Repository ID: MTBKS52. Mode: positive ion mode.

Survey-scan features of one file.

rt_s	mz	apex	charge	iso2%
972	619.612	2.6e1	-	-
972	484.478	2.4e1	-	-
972	559.484	1.8e1	-	-
972	657.611	1.5e1	-	-
972	705.538	1.3e1	-	-
973	634.623	5.3e1	-	-
973	141.960	4.1e1	-	-
973	630.596	3.8e1	-	-
973	624.639	3.7e1	-	-
973	357.263	3.6e1	-	-
973	145.956	2.5e1	-	-
973	665.662	2.2e1	-	-
973	688.664	2.1e1	-	-
973	494.468	2.1e1	-	-
974	636.644	4.2e1	-	-
974	588.548	3.5e1	-	-
974	574.520	2.9e1	-	-
974	676.660	2.9e1	-	-
974	633.607	2.5e1	-	-
974	112.091	2.2e1	-	-
974	110.016	2.2e1	-	-
974	617.579	1.9e1	-	-
974	650.649	4.6e1	-	-
974	581.576	3.8e1	-	-
974	666.678	2.6e1	-	-
974	605.579	2.4e1	-	-
974	413.269	2.3e1	-	-
974	555.558	2.1e1	-	-
974	250.173	1.9e1	-	-
974	571.459	1.6e1	-	-
974	100.015	1.6e1	-	-
974	706.730	1.2e1	-	-
975	594.581	5.2e1	-	-
975	660.644	3.3e1	-	-
975	570.589	2.2e1	-	-
975	223.981	1.9e1	-	-
975	521.477	1.8e1	-	-
975	136.021	1.7e1	-	-
975	624.630	3.7e1	-	-
975	526.531	3.3e1	-	-
975	313.232	2.9e1	-	-
975	553.534	2.7e1	-	-
975	637.647	2.4e1	-	-
975	110.020	2.2e1	-	-
975	103.957	2.0e1	-	-
975	466.359	1.0e1	-	-
976	632.608	5.0e1	-	-
976	636.631	4.5e1	-	-
976	607.590	4.3e1	-	-
976	551.536	2.5e1	-	-
976	339.352	2.2e1	-	-
976	630.579	3.6e1	-	-
976	355.283	1.7e1	-	-
976	746.558	1.4e1	-	-
977	548.510	3.8e1	-	-
977	445.311	2.5e1	-	-
977	546.501	2.3e1	-	-
977	596.600	4.7e1	-	-
977	341.268	1.7e1	-	-
977	708.722	1.6e1	-	-
978	146.982	4.2e1	-	-
978	662.646	3.9e1	-	-
978	650.656	3.4e1	-	-
978	243.890	2.7e1	-	-
978	603.555	2.7e1	-	-
978	525.498	2.2e1	-	-
978	661.625	1.9e1	-	-
978	529.432	1.5e1	-	-
978	124.087	1.2e1	-	-
978	182.192	4.1e1	-	-
978	508.475	3.2e1	-	-
978	526.523	3.1e1	-	-
978	676.671	2.8e1	-	-
978	539.534	2.6e1	-	-
978	609.607	2.3e1	-	-
978	570.597	1.7e1	-	-
978	615.567	1.6e1	-	-
979	616.579	4.2e1	-	-
979	623.619	2.5e1	-	-
979	715.189	2.1e1	-	-
979	732.744	1.6e1	-	-
979	606.598	5.0e1	-	-
979	632.598	4.3e1	-	-
979	510.486	3.8e1	-	-
979	611.619	2.3e1	-	-
979	223.990	2.3e1	-	-
980	576.541	5.2e1	-	-
980	598.599	2.4e1	-	-
980	561.498	1.9e1	-	-
980	677.667	1.7e1	-	-
980	182.971	4.2e1	-	-
980	401.290	3.1e1	-	-
980	534.493	3.1e1	-	-
980	664.670	2.9e1	-	-
980	619.609	2.5e1	-	-
980	496.488	2.3e1	-	-
980	140.964	1.2e1	-	-
980	611.498	1.0e1	-	-
981	552.544	5.3e1	-	-
981	536.512	5.0e1	-	-
981	355.265	1.8e1	-	-
981	414.263	1.0e1	-	-
981	610.630	3.1e1	-	-
981	565.553	3.0e1	-	-
981	105.959	1.5e1	-	-
982	691.686	1.6e1	-	-
982	585.523	1.4e1	-	-
982	284.296	1.1e1	-	-
982	540.547	4.8e1	-	-
982	250.172	2.0e1	-	-
982	113.015	1.2e1	-	-
983	587.507	2.4e1	-	-
983	653.661	1.9e1	-	-
983	142.991	1.3e1	-	-
983	284.916	1.2e1	-	-
983	147.938	1.1e1	-	-
983	681.696	1.1e1	-	-
983	620.604	5.4e1	-	-
983	313.235	3.3e1	-	-
983	660.628	2.9e1	-	-
983	628.590	2.5e1	-	-
983	556.569	1.9e1	-	-
983	504.456	1.1e1	-	-
984	593.582	3.3e1	-	-
984	498.493	2.7e1	-	-
984	553.550	2.4e1	-	-
984	529.418	2.0e1	-	-
984	561.519	1.8e1	-	-
984	327.252	1.7e1	-	-
984	648.628	5.1e1	-	-
984	574.529	4.1e1	1	-
984	602.561	3.9e1	-	-
984	676.665	3.0e1	-	-
984	485.371	3.0e1	-	-
984	391.281	2.1e1	-	-
984	639.638	1.9e1	-	-
984	881.608	1.9e1	-	-
984	136.021	1.8e1	-	-
984	509.469	1.7e1	-	-
984	712.619	1.2e1	-	-
985	562.524	5.1e1	1	-
985	648.641	5.0e1	-	-
985	565.535	2.9e1	-	-
985	496.472	2.5e1	-	-
985	715.212	1.4e1	-	-
985	384.351	1.4e1	-	-
985	624.637	4.9e1	-	-
985	540.537	3.9e1	-	-
985	534.500	2.9e1	-	-
985	585.506	2.1e1	-	-
985	587.531	2.1e1	-	-
985	514.540	1.9e1	-	-
985	641.581	1.9e1	-	-
985	730.707	1.3e1	-	-
986	550.526	4.7e1	-	-
986	524.512	4.0e1	-	-
986	429.309	2.7e1	-	-
986	102.129	2.3e1	-	-
986	569.576	2.2e1	-	-
986	680.698	2.2e1	-	-
986	453.783	1.0e1	-	-
986	646.611	4.7e1	-	-
986	406.334	4.6e1	-	-
986	520.486	2.8e1	-	-
987	357.259	3.8e1	-	-
987	522.505	3.0e1	-	-
987	589.536	2.4e1	-	-
987	689.513	1.7e1	-	-
987	660.634	4.1e1	-	-
987	526.529	3.1e1	-	-
987	672.636	2.0e1	-	-
987	686.661	1.6e1	-	-
987	649.643	1.5e1	-	-
987	393.274	1.3e1	-	-
987	457.328	1.1e1	-	-
988	562.531	4.0e1	-	-
988	141.962	3.5e1	-	-
988	537.519	3.3e1	-	-
988	659.609	2.3e1	-	-
988	545.494	1.3e1	-	-
988	401.285	3.4e1	-	-
988	621.608	2.9e1	-	-
988	482.460	2.5e1	-	-
988	336.320	2.1e1	-	-
988	473.345	1.9e1	-	-
988	612.556	1.8e1	-	-
988	639.651	1.6e1	-	-
989	578.563	5.4e1	-	-
989	560.510	3.0e1	-	-
989	591.568	2.9e1	-	-
989	793.566	2.7e1	-	-
989	531.397	2.6e1	-	-
989	670.618	2.0e1	-	-
989	584.479	1.7e1	-	-
989	427.295	1.3e1	-	-
989	624.636	3.8e1	-	-
989	184.987	3.6e1	-	-
989	508.483	2.3e1	-	-
989	617.561	2.1e1	-	-
989	573.502	1.8e1	-	-
